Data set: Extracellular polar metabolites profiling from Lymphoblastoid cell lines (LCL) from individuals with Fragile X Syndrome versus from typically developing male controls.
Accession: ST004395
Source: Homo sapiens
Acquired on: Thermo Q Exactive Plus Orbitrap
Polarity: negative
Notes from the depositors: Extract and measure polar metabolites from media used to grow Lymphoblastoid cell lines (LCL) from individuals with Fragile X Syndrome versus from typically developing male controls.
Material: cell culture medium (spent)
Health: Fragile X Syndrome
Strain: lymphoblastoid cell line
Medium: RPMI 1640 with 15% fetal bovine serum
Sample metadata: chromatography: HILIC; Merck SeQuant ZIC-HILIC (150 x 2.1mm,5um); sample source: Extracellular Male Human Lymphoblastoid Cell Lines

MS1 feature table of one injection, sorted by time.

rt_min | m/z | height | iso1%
9.95 | 294.825 | 6.1e4 | -
9.95 | 157.013 | 5.9e4 | -
9.95 | 271.094 | 4.8e4 | -
9.97 | 76.969 | 4.1e5 | -
9.97 | 289.104 | 1.6e5 | -
9.97 | 103.998 | 4.3e4 | -
9.99 | 221.030 | 8.6e4 | -
9.99 | 138.019 | 6.7e4 | -
9.99 | 109.076 | 5.6e4 | -
10.02 | 303.120 | 7.3e4 | 10
10.04 | 178.050 | 7.9e4 | -
10.04 | 132.019 | 5.8e4 | -
10.04 | 155.035 | 5.7e4 | -
10.04 | 118.003 | 5.3e4 | -
10.04 | 197.082 | 4.5e4 | -
10.04 | 189.041 | 4.2e4 | -
10.04 | 115.029 | 4.2e4 | -
10.04 | 203.057 | 4.2e4 | -
10.04 | 215.093 | 4.2e4 | -
10.07 | 82.953 | 5.8e4 | -
10.09 | 289.115 | 6.7e4 | -
10.09 | 216.916 | 4.4e4 | -
10.09 | 137.046 | 4.2e4 | -
10.12 | 274.872 | 3.3e5 | -
10.12 | 148.062 | 4.9e4 | -
10.14 | 176.057 | 4.3e4 | -
10.16 | 91.021 | 2.1e5 | -
10.16 | 213.984 | 8.9e4 | -
10.16 | 362.051 | 5.2e4 | 10
10.19 | 182.046 | 5.0e4 | -
10.21 | 174.066 | 9.7e4 | -
10.21 | 135.030 | 7.3e4 | -
10.21 | 178.061 | 6.9e4 | -
10.21 | 146.054 | 5.8e4 | -
10.21 | 199.073 | 5.8e4 | -
10.21 | 352.850 | 5.6e4 | -
10.21 | 293.136 | 4.9e4 | -
10.21 | 79.029 | 4.6e4 | -
10.24 | 94.003 | 9.3e4 | -
10.24 | 160.062 | 8.7e4 | -
10.24 | 188.057 | 7.6e4 | -
10.24 | 140.045 | 7.1e4 | -
10.24 | 238.910 | 6.3e4 | -
10.26 | 134.894 | 3.2e5 | -
10.26 | 259.022 | 7.8e4 | -
10.26 | 356.862 | 5.7e4 | -
10.26 | 456.847 | 5.0e4 | -
10.26 | 425.081 | 1.0e5 | 17
10.28 | 117.927 | 3.4e5 | -
10.28 | 230.997 | 6.8e4 | -
10.28 | 481.001 | 5.3e4 | 21
10.31 | 181.071 | 4.6e4 | -
10.31 | 92.994 | 4.5e4 | -
10.33 | 118.997 | 1.2e5 | -
10.34 | 275.089 | 5.9e4 | -
10.36 | 259.013 | 5.5e4 | -
10.36 | 440.133 | 2.2e5 | 20
10.38 | 219.562 | 1.6e5 | 33
10.38 | 368.059 | 6.4e4 | 11
10.41 | 182.046 | 5.0e4 | -
10.43 | 220.899 | 9.0e4 | -
10.43 | 203.057 | 4.5e4 | -
10.45 | 139.039 | 5.9e4 | -
10.48 | 190.035 | 9.3e4 | -
10.50 | 114.055 | 3.6e5 | -
10.50 | 146.045 | 3.1e5 | -
10.50 | 181.071 | 6.5e4 | -
10.50 | 172.957 | 4.4e4 | -
10.51 | 665.216 | 4.6e4 | -
10.53 | 117.927 | 3.9e5 | -
10.53 | 168.980 | 6.2e4 | -
10.53 | 350.861 | 4.3e4 | 38
10.55 | 74.992 | 1.2e5 | -
10.55 | 196.902 | 1.0e5 | -
10.55 | 158.943 | 8.6e4 | -
10.55 | 260.892 | 5.7e4 | -
10.55 | 176.941 | 5.4e4 | -
10.55 | 302.147 | 5.0e4 | -
10.55 | 136.961 | 4.8e4 | -
10.55 | 90.922 | 4.8e4 | -
10.58 | 272.883 | 3.9e5 | -
10.58 | 143.107 | 2.7e5 | -
10.58 | 192.911 | 1.5e5 | -
10.58 | 273.883 | 8.6e4 | -
10.58 | 146.965 | 6.7e4 | -
10.58 | 224.915 | 6.0e4 | -
10.58 | 162.892 | 5.3e4 | -
10.58 | 162.959 | 4.5e4 | -
10.58 | 164.115 | 4.2e4 | -
10.62 | 122.035 | 3.9e5 | -
10.62 | 187.024 | 5.7e4 | -
10.62 | 76.003 | 5.1e4 | -
10.62 | 77.968 | 4.1e4 | -
10.65 | 205.035 | 1.3e5 | -
10.65 | 240.871 | 5.1e4 | -
10.65 | 104.024 | 5.1e4 | -
10.65 | 160.892 | 4.5e4 | -
10.67 | 88.987 | 2.5e5 | -
10.67 | 201.135 | 1.4e5 | -
10.67 | 161.913 | 1.2e5 | -
10.70 | 216.853 | 3.3e5 | -
10.70 | 294.831 | 2.3e5 | 32
10.70 | 217.853 | 7.0e4 | -
10.70 | 115.920 | 6.4e4 | -
10.70 | 194.900 | 5.3e4 | -
10.70 | 336.878 | 4.5e4 | -
10.72 | 296.820 | 2.8e5 | 20
10.72 | 216.918 | 1.8e5 | -
10.72 | 194.936 | 1.3e5 | -
10.72 | 158.934 | 6.0e4 | -
10.72 | 287.008 | 5.3e4 | -
10.72 | 238.901 | 4.6e4 | -
10.73 | 336.868 | 6.3e4 | -
10.75 | 250.837 | 1.2e5 | -
10.75 | 99.924 | 1.2e5 | -
10.75 | 115.029 | 5.3e4 | -
10.77 | 268.997 | 3.4e5 | 9
10.77 | 251.867 | 5.1e4 | -
10.77 | 178.050 | 4.4e4 | -
10.77 | 146.024 | 4.3e4 | -
10.79 | 118.941 | 3.6e5 | -
10.79 | 96.954 | 1.7e5 | -
10.79 | 79.956 | 1.6e5 | -
10.79 | 96.976 | 8.5e4 | -
10.79 | 149.035 | 5.7e4 | -
10.79 | 282.111 | 4.5e4 | -
10.79 | 80.010 | 4.5e4 | -
10.79 | 246.100 | 4.1e4 | -
10.82 | 197.885 | 3.2e5 | -
10.82 | 336.859 | 3.1e5 | -
10.82 | 194.890 | 1.4e5 | -
10.82 | 194.917 | 8.9e4 | -
10.82 | 338.854 | 5.6e4 | -
10.82 | 180.841 | 4.2e4 | -
10.84 | 257.845 | 2.1e5 | -
10.84 | 180.882 | 7.7e4 | -
10.87 | 261.836 | 3.5e5 | -
10.87 | 456.808 | 1.3e5 | -
10.87 | 314.877 | 6.3e4 | -
10.87 | 262.835 | 5.7e4 | 6
10.87 | 350.810 | 4.5e4 | -
10.89 | 276.842 | 3.9e5 | 15
10.89 | 174.937 | 2.7e5 | -
10.89 | 195.926 | 2.0e5 | -
10.89 | 97.963 | 9.6e4 | -
10.89 | 143.035 | 9.0e4 | -
10.89 | 137.023 | 8.7e4 | -
10.89 | 142.040 | 8.1e4 | -
10.89 | 158.071 | 8.1e4 | -
10.89 | 96.976 | 7.4e4 | -
10.89 | 212.057 | 5.5e4 | -
10.89 | 188.093 | 5.3e4 | -
10.89 | 197.082 | 4.9e4 | -
10.89 | 149.054 | 4.9e4 | -
10.89 | 197.057 | 4.8e4 | -
10.89 | 201.089 | 4.6e4 | -
10.89 | 132.899 | 4.5e4 | -
10.89 | 168.081 | 4.3e4 | -
10.89 | 412.843 | 4.2e4 | -
10.90 | 348.815 | 8.0e4 | -
10.92 | 105.045 | 4.1e5 | -
10.92 | 162.066 | 2.8e5 | -
10.92 | 79.956 | 2.6e5 | -
10.92 | 150.066 | 2.6e5 | -
10.92 | 108.019 | 2.6e5 | -
10.92 | 143.915 | 1.4e5 | -
10.92 | 96.989 | 1.3e5 | -
10.92 | 183.067 | 1.3e5 | -
10.92 | 134.071 | 9.6e4 | -
10.92 | 117.020 | 9.6e4 | -
10.92 | 198.880 | 9.3e4 | -
10.92 | 135.066 | 8.9e4 | -
10.92 | 191.093 | 8.7e4 | -
10.92 | 164.082 | 8.0e4 | -
10.92 | 217.984 | 7.4e4 | -
10.92 | 185.046 | 7.2e4 | -
10.92 | 434.813 | 7.0e4 | 18
10.92 | 236.883 | 6.7e4 | -
10.92 | 148.062 | 6.2e4 | -
10.92 | 170.889 | 5.6e4 | -
10.92 | 104.024 | 5.6e4 | -
10.92 | 123.030 | 4.9e4 | -
10.92 | 207.088 | 4.6e4 | -
10.92 | 84.019 | 4.4e4 | -
10.92 | 218.104 | 4.3e4 | -
10.92 | 254.894 | 4.3e4 | -
10.94 | 136.891 | 2.8e5 | -
10.94 | 176.916 | 2.3e5 | -
10.94 | 314.865 | 1.5e5 | 16
10.94 | 218.905 | 1.4e5 | -
10.94 | 136.939 | 8.8e4 | -
10.94 | 96.952 | 8.6e4 | -
10.94 | 261.844 | 7.0e4 | -
10.94 | 232.883 | 5.7e4 | -
10.94 | 147.055 | 4.9e4 | -
10.94 | 132.029 | 4.7e4 | -
10.94 | 218.977 | 4.5e4 | -
10.94 | 158.054 | 4.4e4 | -
10.94 | 576.758 | 4.4e4 | -
10.94 | 349.813 | 4.3e4 | -
10.96 | 96.962 | 3.1e5 | -
10.96 | 96.928 | 1.3e5 | -
10.96 | 135.894 | 1.2e5 | -
10.96 | 96.949 | 1.2e5 | -
10.96 | 130.022 | 1.0e5 | -
10.96 | 242.105 | 5.5e4 | -
10.96 | 172.070 | 5.2e4 | -
10.96 | 108.032 | 4.8e4 | -
10.96 | 153.066 | 4.5e4 | -
10.99 | 353.899 | 2.1e5 | 21
11.01 | 238.891 | 5.2e4 | -
11.01 | 288.987 | 4.6e4 | -
11.01 | 178.050 | 4.5e4 | -
11.04 | 184.954 | 1.5e5 | -
11.04 | 216.853 | 8.0e4 | -
11.04 | 304.068 | 7.5e4 | -
11.04 | 72.008 | 4.9e4 | -
11.04 | 142.050 | 4.7e4 | -
11.04 | 290.945 | 5.7e4 | -
11.06 | 98.023 | 4.0e5 | -
11.06 | 294.993 | 1.5e5 | -
11.06 | 216.918 | 1.0e5 | -
11.06 | 158.934 | 7.2e4 | -
11.06 | 372.971 | 6.3e4 | -
11.06 | 104.024 | 6.2e4 | -
11.06 | 336.868 | 5.5e4 | -
11.06 | 238.901 | 5.4e4 | -
11.06 | 123.030 | 5.1e4 | -
11.06 | 86.031 | 4.4e4 | -
11.13 | 246.939 | 4.9e4 | -
11.13 | 122.966 | 4.6e4 | -
11.16 | 175.024 | 6.6e4 | -
11.16 | 180.957 | 4.3e4 | -
11.18 | 134.894 | 2.9e5 | -
11.18 | 136.948 | 5.9e4 | -
11.18 | 176.941 | 5.8e4 | -
11.18 | 217.073 | 5.5e4 | -
11.18 | 136.961 | 4.4e4 | -
11.18 | 220.899 | 4.3e4 | -
11.18 | 99.007 | 4.2e4 | -
11.18 | 219.088 | 4.2e4 | -
11.21 | 158.943 | 9.0e4 | -
11.21 | 272.883 | 8.9e4 | -
11.21 | 118.950 | 7.7e4 | -
11.23 | 224.916 | 6.8e4 | -
11.23 | 196.903 | 5.0e4 | -
11.23 | 198.917 | 4.2e4 | -
11.23 | 260.892 | 4.1e4 | -
11.26 | 131.081 | 3.0e5 | -
11.26 | 194.946 | 4.8e4 | -
11.28 | 162.959 | 8.0e4 | -
11.31 | 244.997 | 4.2e4 | -
11.33 | 117.045 | 5.1e4 | -
11.35 | 186.078 | 3.4e5 | 12
11.35 | 133.040 | 1.8e5 | -
11.35 | 184.062 | 1.7e5 | -
11.35 | 213.089 | 1.4e5 | -
11.35 | 135.055 | 1.2e5 | -
11.35 | 211.073 | 1.1e5 | -
11.35 | 174.066 | 1.1e5 | -
11.35 | 155.035 | 9.9e4 | -
11.35 | 169.051 | 9.7e4 | -
11.35 | 162.077 | 9.2e4 | -
11.35 | 132.019 | 7.3e4 | -
11.35 | 182.046 | 7.2e4 | -
11.35 | 199.062 | 7.1e4 | -
11.35 | 162.030 | 6.5e4 | -
11.35 | 176.082 | 6.5e4 | -
11.35 | 143.035 | 6.5e4 | -
11.35 | 176.057 | 6.1e4 | -
11.35 | 149.035 | 5.3e4 | -
11.35 | 189.041 | 5.1e4 | -
11.35 | 128.071 | 5.1e4 | -
11.35 | 104.024 | 4.9e4 | -
11.35 | 219.088 | 4.8e4 | -
11.35 | 115.029 | 4.7e4 | -
11.35 | 201.089 | 4.6e4 | -
11.35 | 135.038 | 4.5e4 | -
11.35 | 126.019 | 4.3e4 | -
11.35 | 123.030 | 4.2e4 | -
11.35 | 122.071 | 4.2e4 | -
11.38 | 175.062 | 3.8e5 | -
11.38 | 82.028 | 3.6e5 | -
11.38 | 81.044 | 2.9e5 | -
11.38 | 107.024 | 2.8e5 | -
11.38 | 173.046 | 2.5e5 | -
11.38 | 202.073 | 2.3e5 | -
11.38 | 144.056 | 2.3e5 | -
11.38 | 146.071 | 2.1e5 | -
11.38 | 190.073 | 1.9e5 | -
11.38 | 216.089 | 1.9e5 | -
11.38 | 196.062 | 1.6e5 | -
11.38 | 228.089 | 1.5e5 | -
11.38 | 117.020 | 1.3e5 | -
11.38 | 120.019 | 1.2e5 | -
11.38 | 166.061 | 1.2e5 | -
11.38 | 200.094 | 1.1e5 | -
11.38 | 216.928 | 1.1e5 | -
11.38 | 147.030 | 1.1e5 | -
11.38 | 159.030 | 1.1e5 | -
11.38 | 241.084 | 1.0e5 | -
11.38 | 230.104 | 8.4e4 | -
11.38 | 229.084 | 8.2e4 | -
11.38 | 226.073 | 7.6e4 | -
11.38 | 217.072 | 6.5e4 | -
11.38 | 172.070 | 6.4e4 | -
11.38 | 188.093 | 6.2e4 | -
11.38 | 174.946 | 6.0e4 | -
11.38 | 218.104 | 5.9e4 | -
11.38 | 108.032 | 5.7e4 | -
11.38 | 252.100 | 5.3e4 | -
11.38 | 149.054 | 5.2e4 | -
11.38 | 144.019 | 5.2e4 | -
11.38 | 212.057 | 4.9e4 | -
11.38 | 257.116 | 4.7e4 | -
11.38 | 153.030 | 4.6e4 | -
11.38 | 153.066 | 4.6e4 | -
11.38 | 76.003 | 4.6e4 | -
11.38 | 187.073 | 4.5e4 | -
11.38 | 227.068 | 4.4e4 | -
11.38 | 141.029 | 4.3e4 | -
11.38 | 222.078 | 4.2e4 | -
11.38 | 266.116 | 4.2e4 | -
11.40 | 132.085 | 2.8e5 | -
11.40 | 131.070 | 4.3e4 | -
11.43 | 140.071 | 4.4e4 | -
11.45 | 132.029 | 4.3e4 | -
11.48 | 131.075 | 6.9e4 | -
11.48 | 273.024 | 6.7e4 | -
11.48 | 371.000 | 5.6e4 | -
11.48 | 176.935 | 4.4e4 | -
11.48 | 319.092 | 5.8e4 | -
11.50 | 171.074 | 1.3e5 | -
11.50 | 161.092 | 4.9e4 | -
11.50 | 303.153 | 6.1e4 | 14
11.52 | 251.041 | 2.5e5 | 7
11.52 | 146.045 | 9.7e4 | -
11.52 | 115.919 | 5.6e4 | -
11.52 | 239.016 | 4.4e4 | -
11.52 | 100.932 | 4.3e4 | -
11.53 | 405.113 | 4.5e4 | 11
11.55 | 285.155 | 2.2e5 | 12
11.55 | 145.061 | 1.3e5 | -
11.55 | 205.012 | 5.8e4 | -
11.57 | 132.078 | 1.2e5 | -
11.60 | 238.128 | 4.9e4 | -
11.60 | 96.984 | 4.3e4 | -
11.62 | 199.062 | 8.4e4 | -
11.62 | 131.077 | 7.5e4 | -
11.62 | 189.072 | 6.6e4 | -
11.65 | 290.088 | 1.7e5 | -
11.65 | 94.003 | 1.7e5 | -
11.65 | 216.060 | 1.0e5 | -
11.65 | 76.003 | 6.4e4 | -
11.65 | 144.019 | 4.6e4 | -
11.65 | 229.065 | 4.4e4 | -
11.69 | 147.029 | 1.7e5 | -
11.69 | 131.089 | 6.8e4 | -
11.72 | 82.028 | 4.1e5 | -
11.72 | 149.046 | 2.6e5 | -
11.72 | 110.035 | 2.5e5 | -
11.72 | 173.082 | 1.9e5 | -
11.72 | 129.018 | 1.6e5 | -
11.72 | 74.992 | 1.3e5 | -
11.72 | 135.030 | 1.1e5 | -
11.72 | 146.054 | 1.1e5 | -
11.72 | 132.019 | 9.7e4 | -
11.72 | 193.072 | 8.5e4 | -
11.72 | 177.041 | 7.5e4 | -
11.72 | 229.084 | 7.1e4 | -
11.72 | 239.105 | 7.0e4 | -
11.72 | 180.077 | 6.4e4 | -
11.72 | 132.038 | 5.5e4 | -
11.72 | 220.083 | 5.5e4 | -
11.72 | 187.073 | 5.3e4 | -
11.72 | 197.082 | 5.1e4 | -
11.72 | 115.014 | 5.1e4 | -
11.72 | 94.040 | 5.0e4 | -
11.72 | 110.999 | 4.8e4 | -
11.72 | 117.045 | 4.7e4 | -
11.74 | 107.024 | 3.7e5 | -
11.74 | 81.044 | 3.5e5 | -
11.74 | 108.019 | 3.0e5 | -
11.74 | 160.051 | 2.5e5 | -
11.74 | 125.034 | 2.1e5 | -
11.74 | 123.019 | 2.0e5 | -
11.74 | 138.066 | 1.4e5 | -
11.74 | 205.072 | 1.0e5 | -
11.74 | 104.024 | 8.6e4 | -
11.74 | 149.035 | 8.0e4 | -
11.74 | 98.035 | 7.5e4 | -
11.74 | 135.019 | 7.3e4 | -
11.74 | 169.051 | 7.2e4 | -
11.74 | 143.035 | 7.1e4 | -
11.74 | 148.062 | 6.3e4 | -
11.74 | 218.068 | 6.2e4 | -
11.74 | 219.088 | 6.2e4 | -
11.74 | 272.078 | 6.0e4 | -
11.74 | 190.061 | 5.7e4 | -
11.74 | 207.088 | 5.3e4 | -
